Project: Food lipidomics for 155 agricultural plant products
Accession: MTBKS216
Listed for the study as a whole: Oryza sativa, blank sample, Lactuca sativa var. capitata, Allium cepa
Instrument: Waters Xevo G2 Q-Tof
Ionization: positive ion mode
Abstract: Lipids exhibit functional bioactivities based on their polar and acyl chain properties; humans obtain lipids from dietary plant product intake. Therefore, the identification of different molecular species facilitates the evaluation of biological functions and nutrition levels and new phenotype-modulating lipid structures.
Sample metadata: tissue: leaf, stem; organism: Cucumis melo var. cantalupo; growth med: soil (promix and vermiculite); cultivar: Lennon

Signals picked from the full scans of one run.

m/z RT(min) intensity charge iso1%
383.264 1.54 4.7e2 - -
295.222 1.54 6.9e2 - -
1037.060 1.54 3.8e2 - -
155.111 1.54 3.4e2 - -
149.023 1.55 4.9e2 - -
497.326 1.55 3.8e2 - -
170.127 1.56 8.6e2 - -
199.171 1.56 5.3e2 - -
354.266 1.56 3.9e2 - -
538.311 1.56 3.8e2 - -
207.159 1.56 4.8e2 - -
197.157 1.56 3.6e2 - -
600.412 1.56 3.3e2 - -
537.307 1.57 6.0e2 - -
183.146 1.57 4.1e2 - -
618.426 1.58 8.3e2 - -
144.983 1.58 4.2e2 - -
1036.819 1.59 5.5e2 - -
602.430 1.59 6.2e2 - -
1037.576 1.60 1.2e3 - -
149.026 1.60 6.4e2 - -
773.191 1.60 3.3e2 - -
149.931 1.60 1.2e3 - -
199.174 1.60 8.7e2 - -
1037.039 1.61 9.9e2 - -
169.135 1.61 6.9e2 - -
1037.073 1.61 1.5e3 - -
196.998 1.61 4.3e2 - -
618.434 1.62 8.4e2 - -
171.129 1.62 4.0e2 - -
907.461 1.62 3.9e2 - -
213.184 1.62 3.7e2 - -
114.096 1.63 3.8e2 - -
902.520 1.63 6.3e2 - -
920.529 1.63 6.3e2 - -
170.140 1.63 5.1e2 - -
532.353 1.63 4.8e2 - -
181.122 1.63 3.3e2 - -
301.219 1.64 6.1e2 - -
155.974 1.64 5.4e2 - -
1036.791 1.64 5.0e2 - -
601.422 1.64 1.2e3 - -
1037.310 1.64 7.2e2 - -
1037.069 1.64 5.1e2 - -
619.428 1.64 4.7e2 - -
583.416 1.64 4.5e2 - -
181.127 1.66 3.3e2 - -
602.426 1.66 6.7e2 - -
284.329 1.66 3.3e2 - -
169.131 1.67 6.3e2 - -
478.290 1.67 1.1e3 - -
391.279 1.67 4.4e2 - -
188.960 1.67 8.9e2 - -
403.227 1.67 6.3e2 - -
758.463 1.68 4.2e2 - -
885.254 1.68 4.0e2 - -
149.927 1.68 3.3e2 - -
170.131 1.69 1.0e3 - -
342.300 1.69 5.0e2 - -
1180.022 1.70 3.7e2 - -
856.541 1.71 4.2e2 - -
149.025 1.71 5.8e2 - -
602.432 1.71 4.8e2 - -
1180.331 1.71 4.0e2 - -
170.128 1.72 8.6e2 - -
885.511 1.72 6.8e2 - -
618.438 1.73 8.4e2 - -
615.394 1.73 6.5e2 - -
197.000 1.73 4.9e2 - -
688.493 1.73 4.2e2 - -
228.223 1.73 3.9e2 - -
409.274 1.73 1.5e3 - -
207.156 1.73 4.7e2 - -
712.497 1.74 3.4e2 - -
302.306 1.74 1.1e3 - -
301.213 1.74 3.9e2 - -
583.405 1.75 3.5e2 - -
167.105 1.75 5.0e2 - -
227.199 1.75 4.1e2 - -
478.292 1.76 1.1e3 - -
188.956 1.76 5.4e2 - -
617.418 1.76 4.3e2 - -
633.416 1.76 4.0e2 - -
619.431 1.76 7.6e2 - -
217.111 1.76 6.2e2 - -
213.188 1.76 5.0e2 - -
538.342 1.76 3.3e2 - -
688.470 1.76 4.9e2 - -
538.350 1.76 4.8e2 - -
601.438 1.77 8.4e2 - -
279.157 1.77 3.5e2 - -
114.095 1.77 3.3e2 - -
226.158 1.77 5.0e2 - -
603.426 1.77 3.5e2 - -
1034.074 1.78 9.8e2 - -
602.433 1.78 8.3e2 - -
171.148 1.78 8.0e2 - -
169.133 1.78 4.8e2 - -
181.124 1.78 3.3e2 - -
188.958 1.78 8.9e2 - -
367.266 1.78 5.7e2 - -
301.217 1.78 4.4e2 - -
402.357 1.80 1.2e3 - -
274.160 1.80 9.1e2 - -
128.106 1.80 5.4e2 - -
840.566 1.80 4.9e2 - -
586.440 1.80 3.6e2 - -
190.946 1.80 6.1e2 - -
199.169 1.80 1.2e3 - -
171.152 1.80 7.8e2 - -
213.186 1.80 4.6e2 - -
149.022 1.80 3.7e2 - -
838.545 1.80 3.3e2 - -
775.428 1.80 3.3e2 - -
618.424 1.81 1.6e3 - -
275.164 1.81 5.5e2 - -
845.504 1.81 4.3e2 - -
756.481 1.81 4.2e2 - -
1037.092 1.81 3.3e2 - -
585.425 1.81 5.6e2 - -
599.399 1.81 3.8e2 - -
512.412 1.81 3.7e2 - -
872.532 1.82 1.5e3 1 37
620.410 1.82 8.9e2 - -
619.446 1.82 6.8e2 - -
617.406 1.82 4.9e2 - -
856.535 1.83 1.6e3 1 47
601.420 1.83 1.5e3 - -
574.359 1.83 7.9e2 - -
633.399 1.83 3.9e2 - -
1088.871 1.83 3.6e2 - -
616.409 1.83 3.6e2 - -
228.230 1.84 8.8e2 - -
171.147 1.84 5.7e2 - -
468.392 1.84 3.6e2 - -
547.351 1.85 1.2e3 - -
519.352 1.85 4.9e2 - -
597.401 1.85 3.3e2 - -
228.233 1.85 1.0e3 - -
634.417 1.85 5.7e2 - -
149.933 1.86 9.1e2 - -
620.402 1.86 6.5e2 - -
301.213 1.86 5.9e2 - -
752.405 1.86 3.6e2 - -
600.409 1.87 7.0e2 - -
784.496 1.87 4.6e2 - -
672.427 1.87 5.6e2 - -
873.532 1.87 5.5e2 - -
586.430 1.88 6.2e2 - -
391.282 1.88 4.1e2 - -
255.234 1.88 3.4e2 - -
765.423 1.88 3.2e2 - -
585.435 1.88 6.1e2 - -
424.360 1.88 4.5e2 - -
1022.583 1.89 8.3e2 - -
768.488 1.89 3.4e2 - -
856.547 1.89 6.8e2 - -
781.483 1.89 4.4e2 - -
228.227 1.89 4.3e2 - -
614.243 1.89 4.1e2 - -
782.493 1.89 6.3e2 - -
748.444 1.89 6.3e2 - -
802.501 1.89 3.6e2 - -
1022.076 1.89 3.3e2 - -
763.419 1.90 1.6e3 - -
754.476 1.90 9.5e2 - -
597.387 1.90 4.0e2 - -
562.378 1.90 4.0e2 - -
779.406 1.90 3.9e2 - -
129.101 1.90 3.8e2 - -
207.162 1.90 3.6e2 - -
1026.577 1.90 3.6e2 2 63
810.506 1.90 3.3e2 - -
615.409 1.90 7.7e2 - -
755.469 1.90 6.0e2 - -
227.200 1.90 5.6e2 - -
748.424 1.90 3.9e2 - -
561.382 1.91 1.1e3 - -
772.485 1.91 4.9e2 - -
746.402 1.91 9.9e2 - -
764.428 1.91 6.9e2 - -
344.314 1.91 4.8e2 - -
615.402 1.92 7.8e2 - -
615.235 1.92 6.4e2 - -
1026.816 1.92 4.5e2 - -
169.137 1.93 7.1e2 - -
583.413 1.93 6.5e2 - -
1003.596 1.93 5.7e2 - -
199.170 1.93 7.1e2 - -
181.123 1.93 4.4e2 - -
602.447 1.93 4.2e2 - -
800.516 1.93 3.5e2 - -
330.295 1.93 3.3e2 - -
301.217 1.93 3.2e2 - -
854.499 1.94 4.6e2 - -
603.437 1.94 4.0e2 - -
1018.590 1.94 1.6e3 - -
1018.609 1.94 1.3e3 - -
1002.596 1.94 9.1e2 - -
743.468 1.94 5.0e2 1 51
149.024 1.94 4.5e2 - -
775.498 1.94 4.5e2 - -
170.136 1.94 4.5e2 - -
167.106 1.94 3.6e2 - -
616.406 1.95 6.5e2 - -
545.379 1.95 3.8e2 - -
523.359 1.95 3.6e2 - -
745.432 1.95 4.9e2 - -
854.529 1.95 3.9e2 - -
1000.582 1.95 3.8e2 - -
169.131 1.96 6.0e2 - -
1023.551 1.96 4.6e2 - -
461.162 1.96 3.8e2 - -
111.090 1.96 3.3e2 - -
1019.602 1.96 9.7e2 1 35
676.440 1.96 4.3e2 - -
779.447 1.96 3.6e2 - -
584.419 1.97 3.5e2 - -
213.184 1.97 4.2e2 - -
760.492 1.98 5.5e2 - -
188.957 1.98 8.1e2 - -
742.455 1.98 4.9e2 - -
251.187 1.98 3.8e2 - -
1376.762 1.99 1.2e3 3 289
1037.834 1.99 9.6e2 - -
384.306 1.99 9.2e2 - -
1034.567 1.99 7.2e2 - -
459.168 1.99 4.5e2 - -
129.106 1.99 3.3e2 - -
1083.201 2.01 1.3e3 3 166
1082.893 2.01 1.2e3 - -
336.258 2.01 6.9e2 - -
391.223 2.01 5.6e2 - -
1037.087 2.01 5.5e2 - -
1037.338 2.01 4.6e2 - -
359.277 2.01 4.5e2 - -
279.235 2.01 4.0e2 - -
384.312 2.04 8.7e2 - -
111.094 2.05 4.1e2 - -
1022.576 2.06 1.5e3 2 85
585.422 2.06 7.2e2 - -
139.042 2.06 4.4e2 - -
1363.439 2.06 3.3e2 - -
584.416 2.06 5.6e2 - -
600.417 2.07 1.2e3 - -
1022.833 2.07 9.1e2 2 65
185.115 2.07 5.2e2 - -
603.437 2.07 5.6e2 - -
633.402 2.07 4.4e2 - -
171.151 2.08 8.8e2 - -
170.131 2.08 8.5e2 - -
522.355 2.08 7.5e2 - -
393.271 2.08 4.2e2 - -
688.466 2.08 6.5e2 - -
620.406 2.08 5.4e2 - -
171.131 2.08 4.1e2 - -
888.528 2.08 1.2e3 1 54
691.404 2.08 1.0e3 1 42
171.146 2.08 7.7e2 - -
617.420 2.08 4.0e2 - -
633.422 2.08 3.6e2 - -
190.959 2.09 8.6e2 - -
893.479 2.09 7.3e2 - -
755.482 2.09 3.7e2 - -
114.091 2.09 6.8e2 - -
812.510 2.09 3.4e2 - -
336.328 2.10 1.3e3 - -
798.497 2.10 9.6e2 - -
496.336 2.10 5.3e2 - -
646.453 2.10 3.8e2 - -
259.205 2.10 1.6e3 - -
285.224 2.10 9.0e2 - -
147.930 2.10 7.8e2 - -
799.490 2.10 5.0e2 1 70
798.524 2.10 4.8e2 - -
804.492 2.10 4.3e2 - -
754.469 2.10 4.2e2 - -
142.123 2.10 4.2e2 - -
616.410 2.11 7.3e2 - -
718.460 2.11 4.6e2 - -
712.495 2.12 3.3e2 - -
585.433 2.13 9.1e2 - -
255.234 2.13 8.1e2 - -
1108.976 2.13 4.2e2 - -
793.458 2.13 3.8e2 - -
700.463 2.13 3.4e2 - -
1034.089 2.14 1.4e3 2 67
793.472 2.14 6.4e2 - -
824.543 2.16 1.4e3 - -
1032.839 2.16 1.1e3 2 135
770.463 2.16 1.1e3 - -
829.495 2.16 1.0e3 - -
742.474 2.16 6.2e2 - -
199.172 2.16 6.0e2 - -
149.024 2.16 5.7e2 - -
1028.571 2.16 4.5e2 - -
844.524 2.16 3.9e2 - -
588.364 2.17 1.5e3 - -
787.496 2.17 1.4e3 - -
512.337 2.17 1.2e3 - -
1032.823 2.17 1.1e3 2 137
352.324 2.17 8.2e2 - -
820.522 2.17 4.1e2 - -
827.509 2.17 3.8e2 - -
169.127 2.17 3.6e2 - -
812.524 2.17 3.2e2 - -
775.421 2.19 1.0e3 1 48
625.437 2.19 8.9e2 - -
1077.556 2.19 8.1e2 - -
898.578 2.19 6.9e2 - -
128.108 2.19 5.8e2 - -
804.515 2.19 4.6e2 - -
843.501 2.19 4.3e2 - -
885.585 2.19 3.5e2 - -
628.256 2.20 1.5e3 - -
630.257 2.20 1.2e3 - -
759.429 2.20 6.0e2 - -
717.420 2.20 5.3e2 - -
688.484 2.20 3.8e2 - -
805.497 2.21 5.4e2 - -
118.087 2.22 7.2e2 - -
712.482 2.22 6.3e2 - -
156.141 2.22 3.6e2 - -
179.070 2.24 6.1e2 - -
802.522 2.24 5.5e2 - -
804.530 2.24 4.5e2 - -
170.131 2.26 7.2e2 - -
758.513 2.26 3.5e2 - -
600.420 2.27 1.6e3 - -
1158.323 2.28 6.0e2 - -
393.244 2.28 3.7e2 - -
599.406 2.29 1.3e3 - -
617.420 2.29 1.0e3 - -
281.248 2.29 4.8e2 - -
149.023 2.29 3.7e2 - -
603.440 2.29 3.6e2 - -
374.324 2.31 1.2e3 - -
660.481 2.31 5.8e2 - -
386.331 2.31 4.8e2 - -
185.116 2.31 4.6e2 - -
360.311 2.32 5.2e2 - -
300.296 2.32 3.5e2 - -
373.304 2.32 3.2e2 - -
593.276 2.34 7.1e2 - -
190.962 2.34 7.0e2 - -
529.391 2.35 1.4e3 - -
740.484 2.35 1.1e3 - -
691.439 2.36 4.2e2 1 69
630.436 2.36 3.6e2 - -
548.401 2.36 3.3e2 - -
188.964 2.37 8.7e2 - -
986.596 2.37 7.6e2 1 99
754.507 2.37 5.9e2 - -
772.529 2.37 5.6e2 - -
767.499 2.37 4.0e2 - -
838.512 2.37 3.7e2 - -
391.285 2.37 3.7e2 - -
690.512 2.37 3.3e2 - -
617.408 2.38 9.6e2 - -
872.739 2.38 6.9e2 - -
207.156 2.38 3.3e2 - -
647.462 2.38 8.9e2 - -
271.274 2.38 6.7e2 - -
171.152 2.38 6.7e2 - -
951.265 2.38 5.8e2 1 37
629.463 2.38 5.2e2 - -
660.470 2.38 3.8e2 - -
619.426 2.39 1.5e3 - -
722.456 2.39 9.1e2 1 49
800.513 2.39 7.6e2 - -
616.415 2.39 5.4e2 - -
873.015 2.39 5.8e2 - -
199.174 2.39 4.4e2 - -
114.093 2.39 4.2e2 - -
241.213 2.39 3.8e2 - -
690.493 2.39 3.6e2 - -
739.499 2.40 8.9e2 - -
772.502 2.40 8.0e2 - -
778.493 2.40 3.8e2 - -
827.514 2.40 1.5e3 1 17
188.959 2.40 9.4e2 - -
541.389 2.40 8.5e2 - -
387.135 2.40 5.9e2 - -
568.388 2.40 5.5e2 - -
722.448 2.41 1.2e3 - -
1002.604 2.41 7.3e2 1 66
188.955 2.41 6.7e2 - -
581.400 2.41 5.0e2 - -
301.216 2.41 3.4e2 - -
987.612 2.41 3.4e2 - -
678.432 2.41 3.3e2 - -
1152.662 2.42 1.4e3 3 125
773.519 2.42 6.9e2 - -
525.371 2.42 5.9e2 - -
181.122 2.43 9.7e2 - -
604.432 2.43 4.3e2 - -
170.130 2.45 9.5e2 - -
680.483 2.45 9.5e2 - -
167.105 2.45 4.0e2 - -
624.419 2.45 3.5e2 - -
